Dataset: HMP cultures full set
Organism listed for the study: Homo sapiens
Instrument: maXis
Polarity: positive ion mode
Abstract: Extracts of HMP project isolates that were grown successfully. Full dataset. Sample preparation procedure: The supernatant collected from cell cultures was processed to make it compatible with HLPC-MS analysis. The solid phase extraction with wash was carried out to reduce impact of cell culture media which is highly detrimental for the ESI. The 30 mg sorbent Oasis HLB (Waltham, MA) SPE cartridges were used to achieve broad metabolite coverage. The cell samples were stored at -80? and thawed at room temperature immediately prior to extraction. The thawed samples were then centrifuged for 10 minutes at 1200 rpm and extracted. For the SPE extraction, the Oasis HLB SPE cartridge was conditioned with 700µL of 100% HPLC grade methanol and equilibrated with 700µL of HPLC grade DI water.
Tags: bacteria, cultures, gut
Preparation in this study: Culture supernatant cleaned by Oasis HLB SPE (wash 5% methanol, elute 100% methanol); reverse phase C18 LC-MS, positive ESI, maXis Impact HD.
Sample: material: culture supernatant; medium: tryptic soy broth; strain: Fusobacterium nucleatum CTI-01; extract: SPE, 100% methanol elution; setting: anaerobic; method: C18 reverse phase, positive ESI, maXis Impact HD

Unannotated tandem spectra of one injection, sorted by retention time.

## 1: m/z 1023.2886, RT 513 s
299.0598 100
429.0872 93
355.0696 91
239.0945 69
503.1075 58
359.0292 44
281.0528 43
221.0856 41
149.0439 41
504.1102 39
430.0886 36
225.0443 31
505.1039 28
431.0890 28
356.0731 24
285.0102 18
167.0539 17
240.0955 17
300.0634 16
241.0911 16
207.0345 15
415.0324 12
147.0662 12
361.0244 12
295.0967 12
226.0418 11
227.0403 11
283.0355 10
369.1272 10
268.9786 10
357.0731 10
282.0516 10
344.9777 9
168.0577 9
266.9968 9
341.0186 9

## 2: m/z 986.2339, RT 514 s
986.2360 100
299.0603 62
431.0874 49
429.0913 47
239.0956 46
355.0703 45
505.1090 43
357.0650 33
503.1067 31
300.0617 31
225.0438 29
149.0453 29
356.0705 28
430.0910 27
301.0593 27
982.2730 23
359.0290 23
506.1070 22
504.1055 21
983.2734 20
221.0824 17
281.0526 17
240.0936 17
241.0938 13
360.0316 12
361.0261 12
285.0122 11
432.0885 11
147.0668 10
167.0569 10
226.0452 10
984.2703 10
295.1041 10
227.0403 10
286.0097 9
282.0522 9

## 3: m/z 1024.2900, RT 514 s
429.0900 100
299.0627 98
355.0680 68
239.0945 53
225.0407 52
503.1089 47
430.0922 38
149.0456 36
281.0514 32
359.0303 32
147.0652 32
504.1058 30
300.0606 29
360.0317 28
240.0971 26
431.0811 26
221.0849 26
356.0688 24
167.0555 24
505.1067 21
295.1027 18
241.0924 17
285.0103 16
301.0617 16
357.0661 16
370.1186 15
227.0416 13
91.0577 13
248.9911 13
226.0431 13
361.0316 12
415.0295 12
1024.2904 11
266.9962 11
344.9785 11
326.9611 10

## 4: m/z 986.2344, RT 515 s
986.2369 100
299.0623 72
239.0951 60
429.0904 54
505.1086 49
430.0905 49
431.0878 45
300.0636 36
355.0702 36
504.1078 33
503.1040 33
356.0710 31
225.0433 30
357.0664 29
301.0600 27
221.0849 22
359.0311 21
241.0923 21
983.2753 20
149.0461 19
506.1111 19
982.2776 17
147.0649 17
207.0317 16
281.0529 15
283.0462 15
167.0549 15
360.0287 15
240.0948 14
432.0847 13
227.0367 12
226.0422 12
361.0280 11
984.2771 10
295.1036 10
285.0135 10

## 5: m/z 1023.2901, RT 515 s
429.0891 100
299.0623 99
239.0945 80
503.1072 66
355.0699 64
359.0316 50
430.0907 46
504.1082 36
281.0490 35
149.0447 34
300.0625 31
221.0826 31
225.0420 30
167.0553 25
505.1053 24
285.0084 23
295.1031 23
431.0908 22
356.0701 18
147.0662 18
360.0312 18
241.0941 17
240.0939 17
344.9701 16
357.0653 15
266.9976 14
226.0451 13
341.0174 12
301.0601 11
283.0341 11
369.1177 11
416.0408 10
286.0049 10
282.0527 10
415.0345 9
361.0229 9

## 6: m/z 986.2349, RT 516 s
986.2349 100
299.0618 57
239.0951 56
429.0890 45
355.0692 44
357.0687 43
505.1059 41
431.0880 40
430.0895 37
225.0434 32
503.1060 32
149.0432 32
300.0624 31
240.0947 29
504.1108 25
356.0683 24
506.1064 21
301.0624 20
983.2806 19
295.1013 17
982.2770 17
359.0264 17
281.0495 17
432.0837 17
167.0560 16
226.0434 16
241.0930 15
361.0251 15
358.0708 13
221.0846 13
984.2724 11
285.0124 10
507.1055 9
360.0375 9
297.0981 9
286.0136 9

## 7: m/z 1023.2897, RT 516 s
299.0609 100
429.0886 73
355.0711 72
503.1053 67
239.0959 62
225.0433 52
359.0297 41
167.0542 29
504.1080 29
505.1058 28
300.0595 27
430.0952 27
240.0966 26
281.0520 25
221.0857 23
285.0097 22
149.0433 20
356.0725 19
431.0855 18
295.1035 17
283.0338 16
207.0332 16
282.0513 16
341.0217 14
342.9981 12
226.0415 12
415.0410 11
344.9802 11
147.0621 10
287.0066 10
324.9840 9
416.0324 9
361.0255 9
266.9982 9
227.0391 9
268.9879 9

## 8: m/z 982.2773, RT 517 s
299.0627 100
429.0901 99
355.0709 95
503.1071 91
239.0954 82
225.0430 51
504.1064 46
430.0881 40
359.0296 35
431.0866 33
505.1064 32
281.0519 31
356.0694 30
149.0446 30
295.1044 28
221.0839 25
982.2716 24
980.2784 23
167.0551 19
357.0701 19
415.0376 18
301.0585 18
300.0626 17
285.0121 17
369.1220 16
240.0971 16
344.9753 14
341.0173 14
266.9984 13
313.1159 13
361.0252 12
207.0316 12
147.0648 12
373.0812 11
506.1045 11
432.0884 11

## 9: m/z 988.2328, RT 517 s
985.2300 100
986.2350 96
988.2278 41
505.1054 19
239.0954 19
149.0447 16
357.0655 15
241.0949 12
431.0876 12
225.0412 11
299.0640 11
300.0613 11
355.0669 10
301.0597 10
984.2790 10
361.0349 9
240.0963 9
285.0105 9
432.0803 8
287.0063 8
356.0769 7
167.0568 7
503.1100 6
286.0119 6
358.0665 6
222.0897 6
226.0484 6
507.1054 6
221.0841 6
223.0830 6
151.0421 5
359.0442 5
227.0413 5
504.1124 5
506.1078 5
283.0443 5

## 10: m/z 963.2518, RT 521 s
299.0622 100
239.0961 88
355.0672 65
429.0923 61
359.0275 49
430.0922 36
221.0847 32
300.0591 31
149.0462 30
167.0548 29
503.1037 27
225.0431 24
504.1083 20
281.0479 19
240.0936 19
344.9748 18
147.0609 17
267.0018 16
301.0562 16
341.0215 14
356.0703 14
241.0994 14
360.0292 14
431.0725 14
295.1009 14
285.0095 12
505.1013 12
287.0046 12
226.0445 10
373.0845 9
342.9957 9
361.0278 9
357.0750 9
210.0205 8
357.1075 7
326.9638 7

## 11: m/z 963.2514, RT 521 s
299.0630 100
239.0948 70
355.0719 57
429.0914 57
503.1092 48
149.0443 40
221.0829 36
359.0285 33
167.0565 26
225.0404 26
300.0614 25
356.0698 24
504.1113 23
281.0512 22
431.0822 21
430.0931 20
415.0376 19
147.0667 17
241.0936 15
207.0326 15
357.0714 15
240.0994 14
301.0601 14
344.9760 13
369.1204 12
505.1156 12
361.0242 12
285.0172 10
341.0217 10
150.0448 10
286.0150 9
226.0400 8
302.0597 8
266.9979 8
295.1053 8
358.0519 8

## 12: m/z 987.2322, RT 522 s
985.2313 100
987.2340 74
239.0953 23
301.0564 20
505.1030 20
357.0672 19
299.0623 19
149.0430 17
431.0845 17
300.0628 17
429.0903 16
225.0467 15
430.0919 15
432.0853 15
355.0682 14
285.0068 11
506.1043 10
295.1013 9
360.0242 9
207.0326 9
361.0251 8
504.1136 8
226.0427 8
346.9769 8
240.0951 8
984.2830 8
983.2695 8
503.1039 7
221.0863 7
358.0634 7
356.0685 7
265.0181 7
362.0300 7
282.0466 6
241.0925 6
344.9793 6

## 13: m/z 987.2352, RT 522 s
985.2339 100
987.2290 74
299.0627 40
430.0882 32
301.0599 28
431.0867 26
357.0669 26
355.0685 25
429.0906 22
225.0436 21
300.0635 21
505.1029 21
983.2829 17
356.0670 16
239.0975 15
504.1089 14
506.1046 14
241.0933 14
361.0247 13
358.0685 13
149.0452 12
240.0948 12
360.0301 10
984.2670 10
282.0565 10
227.0425 10
432.0841 9
167.0565 9
267.0003 8
503.1046 8
147.0619 8
226.0441 8
433.0787 8
373.0767 7
285.0121 7
359.0229 7

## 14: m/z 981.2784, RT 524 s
299.0630 100
429.0880 86
239.0945 85
355.0693 84
503.1072 72
430.0905 41
504.1066 37
225.0428 36
359.0292 34
281.0513 28
149.0441 27
221.0848 26
505.1084 25
431.0869 24
356.0721 23
295.1031 22
240.0970 20
167.0557 19
981.2737 19
300.0609 18
301.0600 16
369.1209 16
285.0091 16
207.0318 14
357.0673 13
344.9782 10
415.0410 9
147.0651 9
506.1098 9
241.0931 8
313.1167 8
227.0387 8
283.0345 7
296.1065 7
360.0289 7
282.0526 7

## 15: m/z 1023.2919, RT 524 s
299.0615 100
429.0869 70
225.0430 65
503.1077 62
355.0721 58
239.0948 56
359.0242 53
221.0872 37
149.0445 33
430.0886 29
431.0873 28
504.1038 25
281.0508 25
341.0193 24
240.0991 24
285.0062 22
167.0499 21
360.0293 21
300.0622 20
415.0448 20
295.1003 17
283.0332 17
207.0337 17
147.0667 16
357.0666 16
301.0578 15
356.0738 14
267.0011 14
344.9802 14
226.0428 13
373.0821 13
505.1098 13
265.0183 11
168.0464 11
369.1265 11
287.0097 11

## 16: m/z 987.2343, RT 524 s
985.2368 100
987.2360 75
299.0621 58
505.1052 34
301.0630 31
225.0423 28
431.0876 27
239.0953 26
506.1098 25
430.0923 25
149.0461 22
429.0876 22
300.0642 22
227.0417 20
356.0700 19
503.1040 19
240.0950 17
432.0854 17
355.0669 17
285.0085 16
241.0913 15
358.0636 15
223.0826 14
357.0737 14
360.0292 13
507.1017 12
221.0850 12
167.0522 12
361.0207 12
504.1048 11
283.0430 10
147.0667 10
302.0569 10
281.0512 9
344.9713 9
150.0400 9

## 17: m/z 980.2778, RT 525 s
429.0879 100
355.0714 83
503.1075 77
299.0616 70
239.0949 68
504.1089 38
430.0904 32
225.0439 28
359.0292 26
356.0699 23
281.0508 22
431.0851 22
149.0454 21
300.0619 21
980.2736 21
295.1039 21
505.1046 20
369.1228 20
221.0841 17
285.0063 16
167.0546 15
240.0979 13
357.0655 13
301.0588 13
344.9779 13
506.1072 12
415.0381 11
226.0451 10
147.0651 9
266.9954 8
241.0884 7
341.0162 7
282.0564 6
207.0324 6
296.0999 6
283.0353 6

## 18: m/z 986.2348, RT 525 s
986.2346 100
299.0621 83
355.0715 71
504.1088 69
239.0949 59
301.0596 50
149.0443 49
225.0435 48
357.0692 48
430.0886 44
429.0922 43
300.0618 40
505.1102 38
221.0829 35
431.0858 33
359.0258 33
982.2738 30
506.1046 29
281.0530 29
295.0991 28
285.0111 25
983.2739 24
361.0330 23
503.1013 23
356.0726 21
240.0947 21
432.0897 20
167.0540 17
415.0332 16
360.0281 15
286.0134 15
147.0664 15
282.0553 15
226.0422 15
241.0910 14
283.0449 14

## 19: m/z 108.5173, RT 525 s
82.0634 100
88.0012 86

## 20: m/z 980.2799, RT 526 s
299.0619 100
429.0883 97
355.0703 87
503.1065 74
239.0954 73
149.0448 48
359.0281 46
225.0439 46
430.0905 40
221.0841 38
504.1068 34
167.0557 32
281.0509 32
300.0639 29
356.0690 27
980.2795 22
505.1115 22
431.0885 21
295.1037 20
285.0104 19
147.0651 17
415.0377 17
226.0457 16
360.0280 15
207.0318 15
240.0967 13
301.0597 13
266.9987 12
241.0946 11
326.9666 11
357.0688 10
222.0891 10
344.9715 10
369.1203 9
341.0242 9
400.9854 9

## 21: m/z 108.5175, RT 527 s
99.0097 100
88.0060 93
106.0126 72

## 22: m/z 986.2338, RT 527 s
986.2385 100
299.0614 83
355.0700 74
300.0651 58
431.0894 56
429.0920 56
239.0944 52
225.0417 50
505.1052 45
504.1053 39
430.0905 38
356.0700 38
503.1067 37
359.0285 33
149.0464 31
240.0979 31
147.0665 27
506.1035 26
281.0535 24
982.2674 23
357.0689 23
432.0846 23
167.0560 21
344.9776 21
295.1050 20
361.0260 19
301.0601 19
983.2821 18
226.0425 17
221.0808 17
285.0101 17
241.0954 16
266.9966 16
984.2673 15
287.0121 13
358.0633 12

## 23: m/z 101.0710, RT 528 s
101.0705 100
100.0754 73
100.0933 13
100.1065 7
101.1107 7

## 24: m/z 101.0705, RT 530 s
101.0697 100
98.0061 6

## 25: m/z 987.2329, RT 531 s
985.2368 100
987.2322 87
299.0621 39
431.0875 28
505.1020 26
355.0723 26
301.0590 24
430.0916 22
239.0974 20
225.0438 20
504.1114 16
167.0551 15
300.0627 15
429.0919 15
360.0269 14
432.0821 14
240.1009 14
357.0678 13
433.0837 13
149.0427 13
168.0565 13
285.0101 13
506.1049 12
282.0483 12
356.0769 10
359.0288 9
983.2617 9
241.0916 9
984.2762 8
507.1030 8
151.0404 8
343.0166 8
223.0790 8
297.0975 7
221.0815 7
149.0621 7

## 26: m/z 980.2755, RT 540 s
355.0711 100
299.0619 89
429.0909 88
503.1092 85
239.0942 82
430.0887 67
225.0418 40
504.1102 39
356.0651 38
431.0938 37
149.0428 37
221.0846 36
281.0497 30
359.0291 30
980.2856 30
301.0566 25
505.1089 25
369.1221 24
167.0543 23
295.1008 23
147.0638 22
207.0312 19
300.0652 19
357.0592 16
285.0056 16
240.0983 15
416.0246 13
284.0483 13
415.0421 11
341.0175 11
313.1188 11
266.9964 10
506.1151 10
373.0789 9
150.0483 9
360.0417 9

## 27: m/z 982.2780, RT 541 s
355.0685 100
239.0936 88
299.0616 88
503.1134 78
359.0272 70
225.0417 64
429.0847 64
504.1079 34
283.0342 33
149.0434 32
300.0603 29
266.9989 29
418.9914 28
505.0963 27
430.0881 26
227.0391 25
295.1063 25
167.0565 24
226.0420 22
341.0165 22
503.0786 22
356.0693 22
281.0494 19
285.0090 19
980.2766 19
240.0946 18
344.9732 18
360.0205 18
268.0108 17
168.0502 16
284.9882 16
415.0515 16
147.0641 15
357.0699 14
221.0873 14
313.1176 14

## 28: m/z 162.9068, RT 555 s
89.0594 100
147.0614 73
122.0722 67
148.1053 67
116.9520 63
123.0829 63
133.9691 63
114.9546 60
148.0882 57
132.0719 53

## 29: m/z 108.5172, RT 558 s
99.5119 100

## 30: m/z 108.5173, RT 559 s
99.0115 100
90.9326 84
83.0605 72

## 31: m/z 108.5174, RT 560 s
88.0042 100
97.0094 95
87.0028 84

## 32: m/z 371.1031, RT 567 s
355.0693 100
285.0071 45
369.2658 24
268.9780 21
299.0652 16
356.0716 15
266.9976 14
283.0415 13
300.0614 12
195.9704 12
91.0533 11
270.9792 9
278.9674 9
178.9633 8
203.0305 8
223.9834 8
260.1358 8
87.9856 7
95.0174 7
223.8920 7
233.1098 7
304.0200 7
286.0055 7
310.1073 7
237.0744 6
351.2072 6
356.3126 6
273.2180 6
283.1274 6
208.8920 6
165.1302 5
287.0064 5
146.9790 5
170.9969 5
240.9506 5
292.8255 5

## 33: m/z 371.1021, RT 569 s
355.0694 100
285.0048 64
356.0713 44
266.9994 29
369.2708 29
151.0231 28
173.9919 23
285.9904 18
223.0204 17
287.0066 17
283.0085 15
195.9688 14
357.0660 14
209.1206 13
268.9756 13
90.9729 12
176.9845 12
210.9890 12
159.0889 12
91.0569 10
178.9619 10
277.3005 10
299.0593 10
111.1162 9
248.9912 9
209.0130 9
224.9346 9
369.1519 9
369.3129 9
355.3031 8
304.0275 8
319.0691 7
226.0427 7
227.0205 6
271.1275 6
369.3752 6

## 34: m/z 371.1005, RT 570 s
355.0709 100
285.0071 79
299.0676 48
91.0561 34
369.2575 30
267.0015 22
286.0030 20
304.0182 20
357.0675 19
265.0153 16
356.0746 16
149.0519 15
369.2859 14
268.9756 13
281.0456 13
147.0690 12
176.0765 12
190.9019 11
287.0030 11
270.9676 11
355.3087 10
280.9593 10
311.2236 10
150.0408 9
167.0605 9
214.9887 9
169.0848 9
195.9695 8
253.1740 8
283.0343 8
166.8950 8
300.0601 8
136.0139 8
286.9777 8
311.1891 8
95.0512 7

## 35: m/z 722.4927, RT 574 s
685.4387 100
663.4525 68
495.2657 38
686.4388 27
664.4585 22
439.2019 21
327.0798 16
607.3934 15
496.2697 13
551.3328 11
383.1406 10
328.0850 7
608.3947 6
665.4609 6
552.3353 5
440.2080 5
251.0491 4
497.2706 4
207.0302 3
384.1452 2
609.4114 2

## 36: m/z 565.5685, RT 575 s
282.2794 100
310.3102 87
565.5706 62
327.3388 50
299.3049 37
281.2962 28
309.3257 27
283.2844 24
311.3142 24
328.3372 10
300.3087 5
312.3109 4
284.2935 3

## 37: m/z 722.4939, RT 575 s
685.4345 100
663.4512 53
495.2661 35
327.0765 22
686.4448 21
664.4526 18
439.2059 17
496.2621 10
607.3832 10
299.0645 8
551.3258 7
225.0419 6
251.0444 6
167.0560 4
440.1984 4
497.2790 4
608.3903 4
665.4557 4
207.0272 4
227.0374 4
223.0641 4
267.0018 3
285.0078 3
609.3904 3
252.0472 3
476.9297 3
685.6746 3
308.9810 3
328.0810 3
495.1322 3
663.3768 3
719.4915 2
147.1278 2
326.9912 2
552.3060 2
588.5212 2

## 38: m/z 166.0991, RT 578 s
166.0974 100
124.0859 59
83.0594 31
148.0859 21
125.0719 15
106.0624 11
149.0767 9
80.9476 7
123.0890 6
139.1218 5
126.1029 5
107.0576 4
126.0758 4
127.0496 4

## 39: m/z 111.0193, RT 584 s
97.0101 100
88.0054 48
106.0146 40
83.0598 12
96.0725 11
98.0069 11
100.0124 9
97.9908 5

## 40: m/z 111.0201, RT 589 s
97.0093 100
88.0049 81
78.9990 21
106.0143 19
89.0080 18
100.0182 14
109.0196 14
83.9946 13
96.0019 12
96.0135 11
107.0115 10
82.0524 8
105.0160 8

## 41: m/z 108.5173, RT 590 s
82.0657 100

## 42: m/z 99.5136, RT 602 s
97.0108 100
88.0050 62
87.0044 41
96.0108 23
98.0086 21
89.0029 18
79.0007 15
90.9455 4
83.9967 2
74.9389 2

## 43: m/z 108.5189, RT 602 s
87.0053 100
96.0113 36
86.0077 13
78.0000 12
105.0166 5
88.0033 4
97.0126 3
82.9968 3
99.9477 3
95.0146 2
